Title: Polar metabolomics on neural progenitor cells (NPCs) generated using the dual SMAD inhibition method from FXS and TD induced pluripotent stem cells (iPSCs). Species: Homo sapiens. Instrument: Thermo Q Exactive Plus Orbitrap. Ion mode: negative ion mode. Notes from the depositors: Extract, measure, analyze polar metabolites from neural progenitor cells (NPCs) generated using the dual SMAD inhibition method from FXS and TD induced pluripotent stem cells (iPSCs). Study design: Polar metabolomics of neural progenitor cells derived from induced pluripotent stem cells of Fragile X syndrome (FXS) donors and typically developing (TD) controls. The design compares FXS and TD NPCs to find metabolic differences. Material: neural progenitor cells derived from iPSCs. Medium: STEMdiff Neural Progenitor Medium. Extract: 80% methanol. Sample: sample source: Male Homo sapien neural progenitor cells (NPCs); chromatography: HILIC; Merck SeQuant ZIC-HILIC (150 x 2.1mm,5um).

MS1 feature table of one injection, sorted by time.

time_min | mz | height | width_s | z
12.80 | 174.946 | 3.9e5 | 103 | -
12.80 | 136.961 | 1.5e5 | 23 | -
12.80 | 176.935 | 1.5e5 | 19 | -
12.82 | 176.941 | 2.2e5 | 24 | -
12.82 | 122.966 | 1.4e5 | 21 | -
12.84 | 272.883 | 2.4e5 | 17 | -
12.84 | 195.905 | 1.6e5 | 27 | -
12.87 | 162.959 | 2.4e5 | 23 | -
12.87 | 207.052 | 2.2e5 | 26 | -
12.87 | 129.018 | 1.8e5 | 77 | -
12.87 | 258.921 | 1.8e5 | 17 | -
12.87 | 180.957 | 1.6e5 | 19 | -
12.87 | 112.998 | 1.5e5 | 10 | -
12.87 | 174.030 | 1.4e5 | 20 | -
12.89 | 97.003 | 4.1e5 | 11 | -
12.89 | 118.003 | 3.2e5 | 11 | -
12.89 | 217.084 | 2.3e5 | 13 | -
12.89 | 144.019 | 2.2e5 | 11 | -
12.89 | 118.950 | 2.1e5 | 123 | -
12.89 | 152.082 | 1.9e5 | 37 | -
12.89 | 204.052 | 1.9e5 | 11 | -
12.89 | 154.025 | 1.8e5 | 11 | -
12.89 | 137.071 | 1.8e5 | 19 | -
12.89 | 252.924 | 1.7e5 | 16 | -
12.89 | 192.088 | 1.5e5 | 14 | -
12.89 | 85.039 | 1.5e5 | 19 | -
12.89 | 163.069 | 1.5e5 | 16 | -
12.91 | 138.066 | 1.1e6 | 21 | -
12.91 | 173.082 | 1.0e6 | 34 | -
12.91 | 116.024 | 9.4e5 | 17 | -
12.91 | 117.019 | 7.0e5 | 10 | -
12.91 | 135.066 | 4.9e5 | 86 | -
12.91 | 104.024 | 4.4e5 | 19 | -
12.91 | 185.046 | 4.3e5 | 11 | -
12.91 | 126.030 | 4.3e5 | 17 | -
12.91 | 94.040 | 3.6e5 | 19 | -
12.91 | 119.035 | 3.3e5 | 11 | -
12.91 | 194.056 | 3.1e5 | 11 | -
12.91 | 170.046 | 3.0e5 | 31 | -
12.91 | 187.073 | 2.7e5 | 20 | -
12.91 | 124.014 | 2.6e5 | 29 | -
12.91 | 168.077 | 2.4e5 | 14 | -
12.91 | 164.057 | 2.3e5 | 29 | -
12.91 | 163.050 | 2.2e5 | 16 | -
12.91 | 93.044 | 2.2e5 | 54 | -
12.91 | 139.061 | 2.2e5 | 11 | -
12.91 | 99.055 | 2.1e5 | 24 | -
12.91 | 179.093 | 2.0e5 | 9 | -
12.91 | 167.045 | 1.9e5 | 36 | -
12.91 | 143.045 | 1.8e5 | 17 | -
12.91 | 131.043 | 1.8e5 | 16 | -
12.91 | 188.046 | 1.8e5 | 24 | -
12.91 | 121.003 | 1.8e5 | 16 | -
12.91 | 153.041 | 1.7e5 | 9 | -
12.91 | 125.071 | 1.7e5 | 24 | -
12.91 | 194.946 | 1.7e5 | 50 | -
12.91 | 166.025 | 1.7e5 | 17 | -
12.91 | 188.082 | 1.6e5 | 9 | -
12.91 | 219.052 | 1.6e5 | 10 | -
12.91 | 145.040 | 1.6e5 | 10 | -
12.91 | 142.061 | 1.5e5 | 7 | -
12.91 | 187.081 | 1.5e5 | 16 | -
12.91 | 165.066 | 1.4e5 | 14 | -
12.91 | 188.065 | 1.4e5 | 9 | -
12.94 | 182.046 | 2.4e5 | 47 | -
12.94 | 218.104 | 2.4e5 | 36 | -
12.94 | 134.054 | 1.9e5 | 11 | -
12.94 | 186.041 | 1.8e5 | 29 | -
12.94 | 189.089 | 1.7e5 | 16 | -
12.96 | 135.038 | 1.9e5 | 36 | -
12.96 | 199.097 | 1.8e5 | 37 | -
12.96 | 96.019 | 1.7e5 | 14 | -
12.96 | 123.066 | 1.6e5 | 21 | -
12.96 | 210.931 | 1.6e5 | 6 | -
12.99 | 133.013 | 2.0e5 | 53 | -
12.99 | 126.055 | 1.6e5 | 63 | -
13.01 | 232.924 | 4.9e5 | 37 | -
13.01 | 235.953 | 1.4e5 | 11 | -
13.01 | 129.037 | 1.4e5 | 23 | -
13.03 | 116.927 | 6.8e5 | 30 | -
13.03 | 319.064 | 1.9e5 | 30 | -
13.06 | 174.107 | 9.0e5 | 23 | -
13.06 | 306.077 | 8.4e5 | 41 | -
13.06 | 85.003 | 1.4e5 | 7 | -
13.06 | 235.079 | 3.8e5 | 27 | -
13.08 | 154.946 | 8.5e5 | 33 | -
13.08 | 293.063 | 6.6e5 | 26 | -
13.08 | 178.059 | 4.0e5 | 21 | -
13.08 | 174.954 | 2.5e5 | 33 | -
13.08 | 174.101 | 2.2e5 | 21 | -
13.08 | 172.070 | 2.1e5 | 30 | -
13.08 | 119.043 | 1.5e5 | 31 | -
13.11 | 154.061 | 5.5e5 | 86 | -
13.11 | 173.956 | 4.0e5 | 30 | -
13.11 | 220.083 | 3.2e5 | 5 | -
13.11 | 213.084 | 3.1e5 | 26 | -
13.11 | 156.077 | 3.0e5 | 21 | -
13.11 | 253.077 | 2.3e5 | 25 | -
13.11 | 163.025 | 1.5e5 | 11 | -
13.11 | 113.023 | 1.5e5 | 19 | -
